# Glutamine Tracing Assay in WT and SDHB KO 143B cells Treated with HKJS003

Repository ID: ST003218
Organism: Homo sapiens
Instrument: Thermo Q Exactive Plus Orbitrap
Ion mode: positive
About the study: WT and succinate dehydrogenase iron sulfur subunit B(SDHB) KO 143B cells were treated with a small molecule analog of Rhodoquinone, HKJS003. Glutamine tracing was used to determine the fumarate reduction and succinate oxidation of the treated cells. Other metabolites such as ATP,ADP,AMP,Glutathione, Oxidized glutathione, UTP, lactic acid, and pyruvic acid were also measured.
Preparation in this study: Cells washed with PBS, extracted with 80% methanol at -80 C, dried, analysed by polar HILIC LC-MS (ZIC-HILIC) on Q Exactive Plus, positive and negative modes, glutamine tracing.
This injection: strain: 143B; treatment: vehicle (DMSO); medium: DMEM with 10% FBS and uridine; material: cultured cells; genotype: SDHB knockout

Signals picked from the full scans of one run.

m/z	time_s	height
121.975	437	5.3e4
91.095	437	4.6e4
264.085	437	4.4e4
154.098	437	4.3e4
424.363	437	4.2e4
176.102	437	3.8e4
138.103	437	3.7e4
215.984	437	3.2e4
154.134	437	2.8e4
186.197	437	2.5e4
210.017	438	4.1e5
385.129	438	1.7e5
251.140	438	1.5e5
82.945	438	1.2e5
204.009	438	9.4e4
213.064	438	6.3e4
280.043	438	5.6e4
128.082	438	3.9e4
274.187	440	4.2e5
284.197	440	1.2e5
219.027	440	7.4e4
267.976	440	5.4e4
414.178	440	4.3e4
168.102	440	3.3e4
167.016	440	3.0e4
98.919	440	2.1e4
198.089	441	2.8e5
147.022	441	1.1e5
224.113	441	1.1e5
257.154	441	8.9e4
126.066	441	5.0e4
226.128	441	4.8e4
393.206	441	4.2e4
167.053	441	4.2e4
186.124	441	4.1e4
87.056	441	3.1e4
251.201	441	3.0e4
124.059	441	2.7e4
172.147	441	2.3e4
286.130	442	3.3e5
112.076	442	1.3e5
102.055	442	1.1e5
75.027	442	8.8e4
253.143	442	8.6e4
180.087	442	7.4e4
279.119	442	6.4e4
85.029	442	5.7e4
474.293	442	5.4e4
130.164	442	4.5e4
141.007	442	4.5e4
169.134	442	4.2e4
268.119	442	4.0e4
220.133	442	3.7e4
124.112	442	3.7e4
291.022	444	3.0e5
203.103	444	1.7e5
255.135	444	1.1e5
348.980	444	7.5e4
212.104	444	7.4e4
285.014	444	5.4e4
306.996	444	5.2e4
380.112	444	4.9e4
97.040	444	4.8e4
230.175	444	3.5e4
269.248	444	3.4e4
113.060	444	2.9e4
212.118	444	2.7e4
148.097	445	2.6e5
344.091	445	1.7e5
205.068	445	1.4e5
277.090	445	1.3e5
143.045	445	1.1e5
182.033	445	7.8e4
208.120	445	5.5e4
81.070	445	3.7e4
98.985	447	3.0e5
292.116	447	2.4e5
300.165	447	2.2e5
173.021	447	2.1e5
140.011	447	1.9e5
429.208	447	9.0e4
406.132	447	7.8e4
255.107	447	7.1e4
289.049	447	6.1e4
164.930	447	5.7e4
209.117	447	5.7e4
159.100	447	3.8e4
209.104	447	3.3e4
760.585	447	2.6e4
83.061	448	4.3e5
254.069	448	2.1e5
246.181	448	1.3e5
214.099	448	1.1e5
272.134	448	7.2e4
212.087	448	7.1e4
325.035	448	5.8e4
93.055	448	4.4e4
160.076	448	3.6e4
309.088	448	3.6e4
234.108	448	2.7e4
